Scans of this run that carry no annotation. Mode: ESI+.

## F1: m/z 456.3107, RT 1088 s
strong (>30%): 100.1320
medium (5-30%): 68.9600 83.0830 97.1300 123.0290 284.8260 325.2110 383.1430 400.1430 403.4661 438.3460
weak (<5%): 56.9651 80.9860 85.0860 167.1691 245.2540 421.4610 439.3240

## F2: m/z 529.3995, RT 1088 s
strong (>30%): 104.0950 184.0701 529.4030
medium (5-30%): 511.4340
weak (<5%): 86.0601 258.0570 346.3540

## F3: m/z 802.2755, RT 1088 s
strong (>30%): 280.2751 306.3080 324.2170
medium (5-30%): 95.0311 99.0701 123.0861 168.1191 184.1310 196.0081 238.2340 245.2841 262.2141 263.2390 267.3030 268.1771 281.2560 288.2050 784.2971

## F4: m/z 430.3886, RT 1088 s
strong (>30%): 74.0790
medium (5-30%): 55.9520 56.9361 69.0310 71.0880 83.0361 97.0360 111.1001 216.0840 265.2550 359.9510 413.2820
weak (<5%): 109.0380 123.0940 149.0261 203.0320 204.1030 357.2440

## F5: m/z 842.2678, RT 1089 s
strong (>30%): 727.1940 741.2050
medium (5-30%): 124.9960 291.2640 292.0640 556.8641 627.1130 654.8950 655.2640 713.0060 726.2980 740.3730 743.1280 755.1680 769.1460 783.2290 825.2360 825.6160

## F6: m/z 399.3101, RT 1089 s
strong (>30%): 57.0080 69.0041 71.0710 156.9910 199.0161
medium (5-30%): 54.9290 83.0390 85.0810 101.0380 111.0250 129.0880 143.0910 175.1310 213.0840 299.1190 339.2100 343.3080 381.3240

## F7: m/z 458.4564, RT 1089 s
strong (>30%): 402.2890
medium (5-30%): 181.0571 346.1671 401.3070
weak (<5%): 127.0950 199.1470 203.1091 345.2040

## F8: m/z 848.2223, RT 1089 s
strong (>30%): 224.2061 226.2640 270.2161
medium (5-30%): 95.1060 112.0561 121.1430 126.0591 140.1350 154.0811 168.1541 184.1480 234.1801 252.1890
weak (<5%): 81.1010 84.0100 100.0571 149.0630 224.8401

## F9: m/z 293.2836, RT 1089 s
strong (>30%): 101.1121 123.0730
medium (5-30%): 56.9851 69.0710 71.0330 80.9840 83.0560 95.0450 97.0141 121.1220 125.0240 149.0000 153.1710 193.0740 197.0170 219.1380 223.2301 237.2140

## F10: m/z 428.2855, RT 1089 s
strong (>30%): 139.0811 203.1980 204.1131
medium (5-30%): 57.0601 71.0650 72.0910 121.1510 122.1210 140.0820 185.1400 186.1100
weak (<5%): 81.0220 97.1040 149.0390 157.0470 167.0990 239.2030 411.3040

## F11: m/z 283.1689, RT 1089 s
strong (>30%): 88.0830 133.1120 134.0560 142.0740 143.0361
medium (5-30%): 54.9801 56.9611 60.0010 69.0280 71.0581 81.0760 83.0310 89.0280 95.0751 97.1170 109.1140 121.0610 123.0900

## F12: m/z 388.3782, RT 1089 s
strong (>30%): 111.0780 129.0070 147.0441 195.1110 196.1200
medium (5-30%): 56.9771 71.0061 83.1050 97.1001 101.0030 109.1280 139.1130 149.0801 151.0850 177.1200 178.0110 227.0990 332.0300

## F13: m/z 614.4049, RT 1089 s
strong (>30%): 88.9980 94.9980 119.0940 133.1390 355.2270 439.2730 467.3021
medium (5-30%): 82.9070 85.0740 123.0900 176.9740 300.9691 357.0600 358.8801 369.1300 439.6590 579.4401 596.3680

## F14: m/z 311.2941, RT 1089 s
strong (>30%): 56.9481 221.0710 225.0740 239.0210
medium (5-30%): 69.0160 71.0330 73.0630 83.0380 85.0181 91.0240 95.0231 97.1000 109.1221 111.1360 121.1230 135.1211 227.1300 293.1801

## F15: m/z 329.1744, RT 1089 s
strong (>30%): 56.8931 98.9031 159.0780 173.1400 255.1310 272.9961 301.1480 311.1560
medium (5-30%): 109.1330 133.0891 161.1310 175.0040 185.0920 187.0830 217.0750 240.1430 253.0830 269.1990

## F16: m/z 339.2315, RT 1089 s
strong (>30%): 102.0721 283.2780
medium (5-30%): 69.0571 84.1200 97.0230 133.0231 134.0290 284.1430
weak (<5%): 70.9970 81.0550 98.1040 111.1191 227.1610 228.0890 312.3360

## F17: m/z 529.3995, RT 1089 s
strong (>30%): 184.1190
medium (5-30%): 73.9940 105.1030 185.0430 369.2260 401.2151 457.2510 512.4360
weak (<5%): 86.0840 88.0891 341.4080 347.2680 355.2680

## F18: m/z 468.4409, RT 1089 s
strong (>30%): 368.4070 468.4450
medium (5-30%): 61.9730 184.0580 311.2461 328.2671
weak (<5%): 56.9690 71.0840 75.0100 85.1081 89.0270 102.0101 104.1190 123.0970 327.3240 340.2880 412.2960 425.2720

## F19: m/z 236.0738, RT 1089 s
strong (>30%): 56.9621 95.0590 141.0241 179.9440 219.0381
medium (5-30%): 44.9400 55.9750 57.9500 58.8970 77.0550 83.0880 100.9970 104.0140 105.0850 133.0911 135.0311 179.0650 218.2220

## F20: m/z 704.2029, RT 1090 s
strong (>30%): 184.0450
medium (5-30%): 81.0970 95.0210 96.0460 185.0161 209.1390 226.2160 227.1970
weak (<5%): 66.9800 83.0450 86.0481 109.0660 110.1260 225.0340 430.3240 479.2751 525.2971 687.4160

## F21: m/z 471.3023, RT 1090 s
strong (>30%): 415.3061
medium (5-30%): 95.0800 105.0561 123.1620 133.1000 165.0201 313.2200 359.1720 453.3330
weak (<5%): 102.1300 233.0331 303.1720 315.2380 371.1390 393.0041 412.9091 425.2630 435.4071

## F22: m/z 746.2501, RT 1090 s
strong (>30%): 81.0561 282.1740 283.2230
medium (5-30%): 68.9960 84.0960 95.0430 97.0840 98.1341 109.0890 110.0421 124.0150 183.8690 221.1410 222.2061 264.2140 265.0930 268.0851 282.7650

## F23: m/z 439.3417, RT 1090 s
strong (>30%): 67.0241 81.0760 83.0980 84.9790 95.0640 113.0040 379.2550 383.1130
medium (5-30%): 56.9350 69.0180 70.9461 121.1290 123.0151 151.0261 325.2630 327.0951 403.4320 421.2570

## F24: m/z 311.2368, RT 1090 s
strong (>30%): 221.1130 224.9980 239.0000
medium (5-30%): 57.0021 69.0621 71.0520 72.9450 81.0070 83.1150 85.0931 91.0320 95.0770 109.1460 111.1260 199.1100 227.1900 255.1400 293.1990

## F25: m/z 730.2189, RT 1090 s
strong (>30%): 252.2000
medium (5-30%): 81.0620 83.0911 97.0750 120.9850 135.1310 184.0350 209.2051 234.2030 475.9661 519.9120
weak (<5%): 66.9580 68.9711 93.0571 107.0520 149.1000 191.1321 547.5460

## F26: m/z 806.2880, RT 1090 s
strong (>30%): 95.0801 184.1050 310.2361 788.2601
medium (5-30%): 81.0170 82.9910 97.1150 109.0790 123.0490 137.0781 249.2000 266.2790 292.3220 450.4010 479.2010 490.0361 533.8760 623.5540

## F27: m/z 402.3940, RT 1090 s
strong (>30%): 99.0331 346.1790
medium (5-30%): 221.0710 225.0600 239.0970 289.1040 290.1620 295.0960 345.1710
weak (<5%): 57.0161 73.0681 148.9870 167.0470 227.0780 299.0610 313.1841

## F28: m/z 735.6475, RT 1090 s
strong (>30%): 86.0601 183.9460 340.3600 479.2210
medium (5-30%): 87.0460 123.0120 178.8250 315.1911 339.9420 368.2661 369.2510 370.3490 379.2501 432.1300 480.1650 663.3460 677.5051 719.5001

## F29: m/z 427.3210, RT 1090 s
strong (>30%): 139.1351 203.1360
medium (5-30%): 57.0121 71.0981 121.1531 185.1261
weak (<5%): 81.0890 149.0831 157.0800 167.0520 239.1750

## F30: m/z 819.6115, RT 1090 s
strong (>30%): 81.9630 100.1010 141.0420 184.0920 280.3140 324.2720 379.3460 479.2880
medium (5-30%): 71.0041 156.9720 281.3030 288.1740 306.2001 363.3300 463.2730 533.8350 636.6721 721.5690

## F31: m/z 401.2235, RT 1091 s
strong (>30%): 345.2430
medium (5-30%): 289.1800
weak (<5%): 57.0550

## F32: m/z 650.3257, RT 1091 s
strong (>30%): 314.3730 315.3430
medium (5-30%): 159.0591 184.0421
weak (<5%): 71.0700 160.0430 313.9590 340.3990 591.3560 591.6990

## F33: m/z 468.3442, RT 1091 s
strong (>30%): 368.4020
medium (5-30%): 61.9650 184.0720 311.2610 328.2870
weak (<5%): 56.9460 75.0400 84.9810 89.1020 102.0761 104.0940 109.0291 123.0530 133.0831 142.1070 327.3951 412.3071 425.3160

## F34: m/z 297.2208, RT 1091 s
strong (>30%): 54.9580 56.9641 68.9741 81.1171 83.1050 95.0100 133.0990 225.0480 227.1260
medium (5-30%): 71.0871 73.0480 84.9990 91.1291 111.1250 135.1310 199.0660 279.1140 281.0960

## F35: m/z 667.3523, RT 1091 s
strong (>30%): 314.3900 315.3491 651.2971
medium (5-30%): 84.0831 101.9300 184.1301 210.0671 313.1420 314.8150 386.2811 485.2731 517.8591 544.3930 570.5790 579.4080 618.2711 650.1631 650.5560

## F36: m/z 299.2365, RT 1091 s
strong (>30%): 57.0210 83.0691 85.0250 95.1080 109.0240 281.1681
medium (5-30%): 55.0070 66.9891 69.0160 70.9560 81.0480 97.0181 197.0461 211.0871 215.1991 243.2310 253.2260 282.9780

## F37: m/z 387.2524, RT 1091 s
strong (>30%): 195.0990
medium (5-30%): 56.9920 95.0980 109.0930 125.1340 139.0331 149.0811 151.1431 167.1420 177.0600 223.1440 224.9060 226.0640 226.9990 241.1460 275.0360 300.9920 331.2210

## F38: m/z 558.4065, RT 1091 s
strong (>30%): 102.1200
medium (5-30%): 401.2491 457.2570 499.3640
weak (<5%): 85.0380 104.1161 123.1471 202.0970 340.3270 453.8270 491.6930 540.3750

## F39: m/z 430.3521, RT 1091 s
strong (>30%): 56.9540 74.0731 74.9591 81.0570 96.9911 111.1490 123.1190 149.0970 203.1020 216.0760 265.2620 359.9900 413.2640
medium (5-30%): 95.1210 109.0381 119.0050 121.0770 205.0680

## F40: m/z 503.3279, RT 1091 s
strong (>30%): 354.4020 391.2440 447.3411 503.3210
medium (5-30%): 299.0020 335.1370 402.2161
weak (<5%): 89.1110 121.0951 149.0590 347.2031 401.3750 414.9770 458.1670 485.3660

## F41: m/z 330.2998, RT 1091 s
strong (>30%): 56.9641 70.9990 85.0460 91.0260 159.1150 160.0661 286.2940 312.3430
medium (5-30%): 69.0230 83.0250 99.0920 109.1331 133.1480 148.9430 174.0920 256.2190 268.1801 302.2110

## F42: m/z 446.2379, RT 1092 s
strong (>30%): 99.0220 203.0750 204.1830 358.8930 359.9930
medium (5-30%): 72.9700 73.9970 91.0110 102.0920 123.0090 148.9850 167.0460 185.0661 186.1140 202.0251 205.1380 285.1020 341.8050

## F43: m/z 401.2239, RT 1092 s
strong (>30%): 346.1960
medium (5-30%): 149.0150 221.0441 225.0571 239.0531 289.0990 290.0811 295.1581 299.0650 313.1530 345.2690
weak (<5%): 56.9740 73.0440 167.0700 226.9720

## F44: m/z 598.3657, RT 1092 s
strong (>30%): 401.2800 402.2610 458.2960
medium (5-30%): 123.1340 142.1091 184.1350 216.1481 341.3140 345.0951 401.8940 457.3330 458.7580
weak (<5%): 298.2080 385.2010 402.9630 539.4860 543.2010 581.3330

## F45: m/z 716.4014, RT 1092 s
strong (>30%): 119.1261
medium (5-30%): 133.0720 184.1450 238.1131 271.0970 303.1710 417.2931
weak (<5%): 83.0061 94.9550 110.9910 121.0470 129.0730 220.2750 236.9770 259.1051 261.0050 413.2130 699.2921

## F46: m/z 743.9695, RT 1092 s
strong (>30%): 412.8640 454.7660 496.8590 511.7881 538.9130 620.8651 743.9650
medium (5-30%): 266.2350 384.8340 400.8621 413.2290 427.8380 469.9201 525.8650 539.3420 561.6301 578.9480 726.1630

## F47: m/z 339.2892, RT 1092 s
strong (>30%): 56.9890 283.1931
medium (5-30%): 54.9431 67.0370 68.9790 71.0710 80.9781 85.0360 95.0500 97.1011 111.1350 121.1450 123.1180 133.0690 135.0450 147.0710 227.0780 321.2050

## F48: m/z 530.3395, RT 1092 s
strong (>30%): 104.1391 184.0190 401.2841 457.3040
medium (5-30%): 74.0591 105.1210 185.0981 355.2760 512.3630
weak (<5%): 59.9401 86.1070 258.1670 341.2610 369.3300 474.3130

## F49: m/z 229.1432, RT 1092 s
strong (>30%): 100.1070
medium (5-30%): 55.0020 56.9740 69.0001 70.0430 82.9850 88.0620 97.0741 101.0070 105.0380 108.0100 109.0091 114.1031 114.9990 145.1120 150.9780 187.0630
weak (<5%): 173.1220

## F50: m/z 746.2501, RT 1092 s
strong (>30%): 266.2100
medium (5-30%): 83.0111 126.0710 140.1180 153.9820 184.0031 252.1640 475.7550 476.1330 519.9061 730.2000
weak (<5%): 112.0411 133.0210 185.0700 210.1920 227.2001 270.2310 455.9010

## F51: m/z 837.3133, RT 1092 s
strong (>30%): 184.0800 308.3071
medium (5-30%): 86.1060 95.0670 98.0621 150.9970 166.0080 202.0511 284.1570 340.3100 357.2361 475.2490 479.2530 480.2801 481.1731 623.4710 737.4871 819.3030

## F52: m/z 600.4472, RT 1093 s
strong (>30%): 314.3790 327.1971 425.3250 453.4450 600.4440
medium (5-30%): 66.9821 95.1070 123.0770 133.0330 159.0620 340.4190 402.2420 403.3190
weak (<5%): 81.0850 85.0370 89.0731 239.2111 459.2331

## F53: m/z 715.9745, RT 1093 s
strong (>30%): 119.1050 356.7940 384.7130 426.8110 441.8790 468.8610 483.7671 510.8281 514.7130 578.9310 605.9600
medium (5-30%): 399.6720 400.0240 400.6511 541.7850 542.7870 563.9400 564.9430

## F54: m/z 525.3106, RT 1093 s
strong (>30%): 104.0861 184.1210
medium (5-30%): 105.0940 185.0961 507.4131
weak (<5%): 258.0621 342.3290 469.2981

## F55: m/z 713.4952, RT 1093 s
strong (>30%): 340.3900
medium (5-30%): 123.1100 283.1260
weak (<5%): 298.1641 300.2730 366.3340

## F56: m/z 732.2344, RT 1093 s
strong (>30%): 95.0041 184.0361 210.2231 254.2401
medium (5-30%): 67.0050 68.9820 82.9680 97.0901 109.1010 123.1000 133.1230 202.0581 236.2781 250.2570 268.1580 284.1120 540.9691 690.3521

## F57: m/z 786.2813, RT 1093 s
strong (>30%): 184.0800 308.2360 309.2530
medium (5-30%): 81.0500 83.0571 95.1010 96.0491 109.0810 110.1340 123.1350 141.1530 168.1380 169.0521 185.0451 265.0760 290.2111 291.2240 340.3590

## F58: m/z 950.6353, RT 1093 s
strong (>30%): 221.1860 259.1320 543.3340 599.3381 691.3160 747.4300
medium (5-30%): 85.0140 203.0241 219.2170 267.0930 415.2220 471.3770 527.4520 583.3140 691.7240 709.3480 803.4930 803.8461

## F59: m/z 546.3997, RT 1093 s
strong (>30%): 184.0630 487.3311
medium (5-30%): 86.0731 89.0300 133.0661 146.9460 159.0091 291.2341 341.2830 409.3181 488.0280 528.3671
weak (<5%): 71.0650 85.0301 165.0090 247.0860 427.3250 529.2930

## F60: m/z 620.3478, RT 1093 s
strong (>30%): 479.4081
medium (5-30%): 84.9851 184.0980 227.1050 478.9971 567.4120
weak (<5%): 104.1280 128.1460 133.0490 160.1040 310.3611 363.9531 433.0330 474.5800 486.3560 574.2830 602.1260 602.6011

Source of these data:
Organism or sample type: Homo sapiens
Mass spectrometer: Orbitrap Eclipse
Sample: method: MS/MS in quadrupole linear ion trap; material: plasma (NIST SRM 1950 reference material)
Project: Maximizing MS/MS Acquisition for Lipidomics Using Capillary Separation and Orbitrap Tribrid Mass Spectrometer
